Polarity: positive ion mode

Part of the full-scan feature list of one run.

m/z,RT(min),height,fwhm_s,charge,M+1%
549.518,17.16,4.3e1,11,-,-
535.502,17.16,4.1e1,7,-,-
1103.760,17.16,1.3e1,4,-,-
658.616,17.17,5.4e1,8,-,-
401.286,17.17,4.4e1,5,-,-
597.622,17.17,3.6e1,4,-,-
730.703,17.17,3.5e1,7,-,-
612.527,17.17,3.3e1,5,-,-
507.463,17.17,2.3e1,4,-,-
341.271,17.17,2.1e1,10,-,-
500.519,17.17,1.7e1,6,-,-
516.438,17.17,1.3e1,3,-,-
419.323,17.17,4.4e1,6,-,-
844.629,17.17,3.1e1,5,-,-
103.959,17.17,2.9e1,7,-,-
745.521,17.17,1.7e1,6,-,-
731.734,17.17,1.7e1,5,-,-
609.612,17.18,4.7e1,4,-,-
539.534,17.18,4.1e1,9,-,-
721.558,17.18,3.7e1,7,-,-
584.611,17.18,3.4e1,3,-,-
371.277,17.18,3.1e1,4,-,-
414.276,17.18,2.3e1,11,-,-
530.451,17.18,2.3e1,5,-,-
419.313,17.19,4.9e1,7,-,-
677.669,17.19,3.9e1,3,-,-
558.504,17.19,3.4e1,6,-,-
570.469,17.19,2.9e1,4,-,-
273.170,17.19,2.8e1,7,-,-
670.608,17.19,2.7e1,4,-,-
571.480,17.19,2.7e1,6,-,-
102.091,17.19,2.1e1,10,-,-
735.522,17.19,1.8e1,3,-,-
959.605,17.19,1.4e1,5,-,-
444.329,17.19,1.4e1,4,-,-
601.538,17.20,4.6e1,11,-,-
844.643,17.20,3.9e1,4,-,-
546.503,17.20,3.2e1,5,-,-
705.519,17.20,3.1e1,5,-,-
740.682,17.20,2.2e1,4,-,-
393.307,17.20,2.1e1,5,-,-
626.573,17.21,4.7e1,7,-,-
647.632,17.21,4.5e1,5,-,-
651.659,17.21,4.4e1,6,-,-
547.497,17.21,3.9e1,17,-,-
706.707,17.21,3.7e1,9,-,-
512.520,17.21,3.6e1,4,-,-
586.533,17.21,3.6e1,6,-,-
217.104,17.21,3.4e1,7,-,-
619.450,17.21,2.6e1,5,-,-
521.498,17.21,2.5e1,5,-,-
489.335,17.21,2.4e1,5,-,-
500.527,17.21,1.6e1,4,-,-
615.552,17.22,5.3e1,3,-,-
146.981,17.22,4.6e1,16,-,-
553.551,17.23,5.1e1,15,-,-
642.600,17.23,5.1e1,7,-,-
670.622,17.23,4.7e1,9,-,-
487.360,17.23,4.3e1,5,-,-
313.238,17.23,3.7e1,17,-,-
702.701,17.23,3.7e1,4,-,-
511.494,17.23,2.8e1,7,-,-
720.723,17.23,2.3e1,3,-,-
480.451,17.23,2.0e1,5,-,-
595.603,17.23,4.9e1,9,-,-
553.543,17.23,4.9e1,10,-,-
700.654,17.23,4.2e1,5,-,-
598.520,17.23,3.8e1,8,-,-
406.330,17.23,2.4e1,3,-,-
505.435,17.23,1.7e1,4,-,-
476.427,17.23,1.3e1,4,-,-
443.331,17.24,5.6e1,8,-,-
385.298,17.24,4.1e1,6,-,-
655.590,17.24,3.7e1,5,-,-
718.718,17.24,3.6e1,7,-,-
506.470,17.24,3.2e1,4,-,-
533.364,17.24,1.6e1,3,-,-
170.098,17.24,1.2e1,3,-,-
560.512,17.25,5.2e1,16,-,-
614.557,17.25,5.2e1,11,-,-
623.621,17.25,5.0e1,4,-,-
682.624,17.25,3.8e1,9,-,-
504.446,17.25,2.3e1,7,-,-
758.722,17.25,2.1e1,4,-,-
441.308,17.26,4.4e1,13,-,-
533.476,17.26,3.4e1,10,-,-
521.479,17.26,3.3e1,11,-,-
480.464,17.26,2.1e1,5,-,-
565.543,17.27,5.1e1,5,-,-
567.557,17.27,4.6e1,4,-,-
654.595,17.27,3.4e1,6,-,-
559.489,17.27,2.8e1,5,-,-
226.951,17.27,2.6e1,2,-,-
528.553,17.27,1.9e1,6,-,-
704.686,17.28,4.0e1,9,-,-
572.508,17.28,3.8e1,4,-,-
523.492,17.28,3.7e1,3,-,-
419.321,17.28,3.1e1,5,-,-
675.649,17.28,3.0e1,5,-,-
484.478,17.28,2.2e1,3,-,-
586.520,17.28,4.2e1,5,-,-
673.650,17.28,3.5e1,5,-,-
504.460,17.28,1.6e1,8,-,-
526.530,17.29,5.4e1,6,-,-
509.477,17.29,3.1e1,11,-,-
543.465,17.29,2.2e1,8,-,-
726.685,17.29,2.1e1,6,-,-
136.023,17.29,1.6e1,8,-,-
512.511,17.30,4.5e1,5,-,-
510.496,17.30,4.4e1,11,-,-
583.592,17.30,3.3e1,7,-,-
689.646,17.30,3.3e1,4,-,-
748.539,17.30,1.6e1,5,-,-
357.259,17.31,4.2e1,4,-,-
355.282,17.31,3.6e1,10,-,-
489.342,17.31,2.1e1,5,-,-
158.967,17.31,2.0e1,4,-,-
463.398,17.31,1.3e1,4,-,-
305.157,17.31,1.3e1,8,-,-
595.595,17.32,5.1e1,10,-,-
575.524,17.32,4.5e1,9,-,-
585.509,17.32,3.6e1,3,-,-
703.662,17.32,2.7e1,3,-,-
482.457,17.32,2.5e1,3,-,-
685.642,17.32,2.0e1,4,-,-
574.532,17.33,5.1e1,6,-,-
551.524,17.33,4.8e1,21,-,-
567.569,17.33,4.4e1,4,-,-
672.631,17.33,4.3e1,4,-,-
487.366,17.33,3.3e1,11,-,-
657.599,17.33,3.2e1,5,-,-
671.614,17.33,1.9e1,3,-,-
601.537,17.34,4.8e1,12,-,-
520.480,17.34,4.4e1,3,-,-
643.587,17.34,4.1e1,8,-,-
217.108,17.34,3.7e1,4,-,-
571.489,17.34,3.7e1,12,-,-
385.292,17.34,3.5e1,8,-,-
597.607,17.34,3.3e1,6,-,-
546.507,17.34,3.2e1,4,-,-
621.419,17.34,2.7e1,12,-,-
549.518,17.34,4.8e1,5,-,-
561.515,17.34,3.9e1,14,-,-
684.652,17.34,3.5e1,5,-,-
691.530,17.34,3.5e1,5,-,-
482.440,17.34,3.3e1,5,-,-
547.486,17.34,3.0e1,4,-,-
694.709,17.34,2.8e1,5,-,-
304.977,17.34,1.5e1,4,-,-
425.385,17.34,1.1e1,4,-,-
637.627,17.35,5.2e1,4,-,-
628.575,17.35,4.9e1,11,-,-
631.592,17.35,4.7e1,18,-,-
598.541,17.35,3.2e1,6,-,-
498.493,17.35,2.9e1,6,-,-
686.433,17.35,2.6e1,4,-,-
473.340,17.35,2.5e1,10,-,-
526.421,17.35,2.3e1,10,-,-
124.088,17.35,1.5e1,6,-,-
495.476,17.35,1.4e1,8,-,-
111.020,17.35,1.2e1,14,-,-
716.676,17.36,5.0e1,3,-,-
644.606,17.36,4.9e1,3,-,-
540.546,17.36,4.8e1,4,-,-
706.704,17.36,4.5e1,6,-,-
611.536,17.36,3.9e1,6,-,-
532.487,17.36,3.0e1,6,-,-
406.329,17.36,2.8e1,7,-,-
584.610,17.36,2.7e1,5,-,-
226.954,17.36,2.6e1,5,-,-
170.095,17.36,1.3e1,4,-,-
539.526,17.37,3.6e1,18,-,-
718.733,17.37,3.1e1,4,-,-
102.092,17.37,2.6e1,11,-,-
265.968,17.37,2.4e1,2,-,-
158.961,17.37,1.6e1,7,-,-
479.430,17.37,1.4e1,10,-,-
745.743,17.37,1.2e1,5,-,-
463.389,17.37,9.1e0,4,-,-
645.597,17.38,4.4e1,4,-,-
182.189,17.39,5.1e1,5,-,-
633.617,17.39,4.9e1,6,-,-
567.571,17.39,4.2e1,4,-,-
445.319,17.39,3.8e1,13,-,-
129.989,17.39,2.4e1,10,-,-
573.491,17.39,4.0e1,11,-,-
443.327,17.39,3.8e1,3,-,-
371.278,17.39,2.8e1,15,-,-
518.464,17.39,2.4e1,6,-,-
511.500,17.39,2.4e1,7,-,-
724.704,17.39,1.4e1,3,-,-
626.602,17.40,4.8e1,4,-,-
261.136,17.40,2.0e1,5,-,-
703.705,17.40,1.9e1,5,-,-
558.496,17.41,3.0e1,12,-,-
675.627,17.42,4.3e1,4,-,-
599.521,17.42,3.6e1,3,-,-
313.237,17.42,3.2e1,7,-,-
589.546,17.43,4.7e1,9,-,-
537.510,17.43,4.3e1,11,-,-
443.337,17.43,3.3e1,7,-,-
709.507,17.43,3.1e1,6,-,-
489.331,17.43,2.7e1,3,-,-
500.521,17.43,1.4e1,3,-,-
472.485,17.43,1.1e1,5,-,-
574.536,17.44,5.1e1,5,-,-
182.192,17.44,5.0e1,3,-,-
551.537,17.44,4.3e1,6,-,-
575.519,17.44,4.1e1,3,-,-
217.106,17.44,3.1e1,9,-,-
505.442,17.44,2.5e1,7,-,-
577.538,17.45,4.8e1,3,-,-
763.515,17.45,4.3e1,8,-,-
482.452,17.45,3.2e1,3,-,-
542.552,17.45,3.1e1,8,-,-
507.461,17.45,3.0e1,4,-,-
528.550,17.45,2.9e1,9,-,-
529.439,17.45,2.8e1,7,-,-
613.668,17.45,1.4e1,3,-,-
533.374,17.45,1.3e1,5,-,-
623.628,17.45,5.1e1,8,-,-
642.584,17.45,4.8e1,7,-,-
520.483,17.45,3.8e1,6,-,-
516.456,17.45,1.8e1,7,-,-
438.386,17.45,1.8e1,4,-,-
366.323,17.45,1.3e1,6,-,-
619.591,17.46,4.9e1,26,-,-
549.505,17.46,3.9e1,6,-,-
733.540,17.46,3.6e1,3,-,-
625.637,17.46,3.3e1,5,-,-
734.726,17.46,2.5e1,5,-,-
465.410,17.46,1.2e1,5,-,-
690.678,17.47,5.4e1,5,-,-
523.491,17.47,3.1e1,5,-,-
501.404,17.47,1.8e1,2,-,-
149.933,17.47,1.2e1,4,-,-
637.634,17.48,4.6e1,5,-,-
546.495,17.48,4.1e1,6,-,-
532.481,17.48,3.6e1,3,-,-
508.475,17.48,3.1e1,5,-,-
746.743,17.48,2.3e1,14,-,-
457.359,17.48,1.5e1,4,-,-
665.665,17.49,4.1e1,4,-,-
273.171,17.49,3.3e1,7,-,-
555.560,17.49,3.3e1,4,-,-
406.332,17.49,3.1e1,6,-,-
645.470,17.49,1.9e1,6,-,-
605.581,17.50,5.6e1,10,-,-
700.642,17.50,5.4e1,4,-,-
661.471,17.50,4.8e1,3,-,-
540.552,17.50,4.5e1,4,-,-
656.602,17.50,4.4e1,5,-,-
668.615,17.50,3.6e1,6,-,-
570.584,17.50,3.5e1,3,-,-
639.657,17.50,2.9e1,4,-,-
495.457,17.50,2.6e1,6,-,-
514.518,17.50,2.4e1,5,-,-
380.337,17.50,2.0e1,2,-,-
493.466,17.50,1.4e1,4,-,-
524.515,17.50,5.4e1,7,-,-
522.497,17.50,4.6e1,14,-,-
560.512,17.50,4.6e1,17,-,-
732.721,17.50,3.3e1,5,-,-
570.590,17.50,3.0e1,9,-,-
570.482,17.50,2.7e1,7,-,-
528.419,17.50,2.6e1,7,-,-
102.095,17.50,2.0e1,11,-,-
459.316,17.50,1.8e1,5,-,-
226.960,17.50,1.6e1,5,-,-
335.277,17.50,1.5e1,8,-,-
629.575,17.51,3.7e1,5,-,-
583.598,17.51,3.4e1,6,-,-
559.493,17.51,3.1e1,4,-,-
541.551,17.51,2.7e1,7,-,-
497.484,17.51,1.8e1,9,-,-
136.024,17.51,1.2e1,3,-,-
547.502,17.52,4.1e1,6,-,-
617.577,17.52,4.1e1,3,-,-
217.103,17.52,3.6e1,3,-,-
399.315,17.52,3.2e1,6,-,-
689.677,17.52,3.1e1,9,-,-
707.496,17.52,1.6e1,4,-,-
586.521,17.53,4.4e1,13,-,-
558.484,17.53,3.3e1,4,-,-
371.283,17.53,3.0e1,3,-,-
705.701,17.53,2.8e1,4,-,-
504.453,17.53,2.5e1,7,-,-
466.433,17.53,1.9e1,5,-,-
609.611,17.54,5.3e1,11,-,-
635.626,17.54,5.3e1,5,-,-
600.532,17.54,5.1e1,5,-,-
658.609,17.54,4.8e1,2,-,-
672.640,17.54,4.7e1,8,-,-
589.536,17.54,4.6e1,5,-,-
385.292,17.54,4.1e1,3,-,-
525.515,17.54,3.3e1,13,-,-
575.399,17.54,1.5e1,5,-,-
686.642,17.55,5.2e1,9,1,58
575.528,17.55,4.3e1,2,-,-
583.495,17.55,2.7e1,4,-,-
611.518,17.55,2.4e1,4,-,-
732.671,17.55,2.3e1,5,-,-
492.459,17.55,2.2e1,6,-,-
577.387,17.55,2.1e1,4,-,-
680.695,17.56,5.3e1,6,-,-
661.640,17.56,3.7e1,4,-,-
508.487,17.56,3.6e1,8,-,-
629.568,17.56,3.5e1,12,-,-
720.729,17.56,2.9e1,8,-,-
559.479,17.56,2.9e1,3,-,-
542.565,17.56,2.2e1,2,-,-
733.575,17.56,2.0e1,5,-,-
667.689,17.56,1.8e1,4,-,-
464.414,17.56,1.6e1,3,-,-
663.658,17.56,4.5e1,9,-,-
750.521,17.56,4.5e1,6,-,-
587.529,17.56,3.7e1,5,-,-
506.462,17.56,3.0e1,7,-,-
498.499,17.56,2.9e1,4,-,-
573.510,17.57,3.6e1,8,-,-
599.524,17.57,3.6e1,5,-,-
647.623,17.57,3.5e1,3,-,-
702.692,17.57,3.2e1,3,1,69
533.365,17.57,1.8e1,4,-,-
365.883,17.57,1.3e1,6,-,-
102.128,17.58,4.6e1,11,-,-
357.265,17.58,4.5e1,15,-,-
549.516,17.58,4.2e1,10,-,-
445.312,17.58,3.6e1,5,-,-
558.505,17.58,3.1e1,14,-,-
331.198,17.58,1.6e1,4,-,-
401.297,17.59,3.9e1,10,-,-
656.608,17.59,3.7e1,4,-,-
145.985,17.59,3.4e1,6,-,-
129.993,17.59,2.9e1,5,-,-
326.878,17.59,2.1e1,5,-,-
541.533,17.59,2.1e1,4,-,-
760.736,17.59,2.1e1,4,-,-
449.382,17.59,1.3e1,4,-,-
623.634,17.60,4.5e1,5,-,-
401.288,17.60,3.8e1,8,-,-
523.496,17.60,3.2e1,5,-,-
659.630,17.60,2.8e1,4,-,-
734.754,17.60,2.2e1,7,-,-
452.431,17.60,1.7e1,3,-,-
796.739,17.60,1.3e1,4,-,-
413.276,17.61,3.6e1,5,-,-
535.504,17.61,3.2e1,4,-,-
217.107,17.61,3.2e1,9,-,-
597.616,17.61,3.0e1,6,-,-
583.603,17.61,2.9e1,4,-,-
511.506,17.61,2.6e1,3,-,-
273.166,17.61,2.2e1,4,-,-
341.269,17.61,2.1e1,4,-,-
683.656,17.61,1.6e1,5,-,-
611.631,17.61,4.0e1,5,-,-
750.532,17.61,4.0e1,7,-,-
642.596,17.61,3.5e1,3,-,-
469.933,17.61,2.7e1,7,-,-
401.936,17.61,2.1e1,6,-,-
695.710,17.61,1.8e1,5,-,-
584.496,17.62,2.7e1,4,-,-
720.743,17.62,2.3e1,5,-,-
537.913,17.62,1.7e1,6,-,-
530.472,17.62,1.5e1,4,-,-
593.579,17.63,5.4e1,3,-,-
601.539,17.63,5.4e1,7,-,-
524.511,17.63,5.3e1,5,-,-
430.918,17.63,4.6e1,8,-,-
704.690,17.63,4.2e1,6,-,-
547.491,17.63,3.5e1,5,-,-
527.421,17.63,2.0e1,4,-,-
631.591,17.64,4.5e1,9,-,-
537.517,17.64,4.2e1,12,-,-
541.551,17.64,2.4e1,8,-,-
380.341,17.65,1.6e1,5,-,-
678.678,17.66,5.5e1,4,-,-
637.636,17.66,4.8e1,4,-,-
556.568,17.66,2.9e1,6,-,-
511.482,17.66,2.6e1,3,-,-
746.758,17.66,2.4e1,5,-,-
304.977,17.66,1.9e1,8,-,-
713.671,17.66,1.9e1,7,-,-
536.509,17.67,5.5e1,8,-,-
589.540,17.67,5.0e1,12,-,-
661.633,17.67,4.6e1,5,-,-
512.508,17.67,3.8e1,6,-,-
561.510,17.67,3.5e1,5,-,-
703.689,17.67,2.8e1,3,-,-
281.938,17.67,1.2e1,6,-,-
651.664,17.67,4.3e1,4,-,-
507.469,17.67,2.8e1,6,-,-
527.535,17.67,2.6e1,5,-,-
675.517,17.67,1.6e1,7,-,-
599.511,17.68,3.2e1,5,-,-
362.932,17.68,3.2e1,7,-,-
339.343,17.68,1.8e1,8,-,-
628.578,17.69,5.4e1,5,-,-
524.523,17.69,5.2e1,3,-,-
553.543,17.69,4.8e1,10,-,-
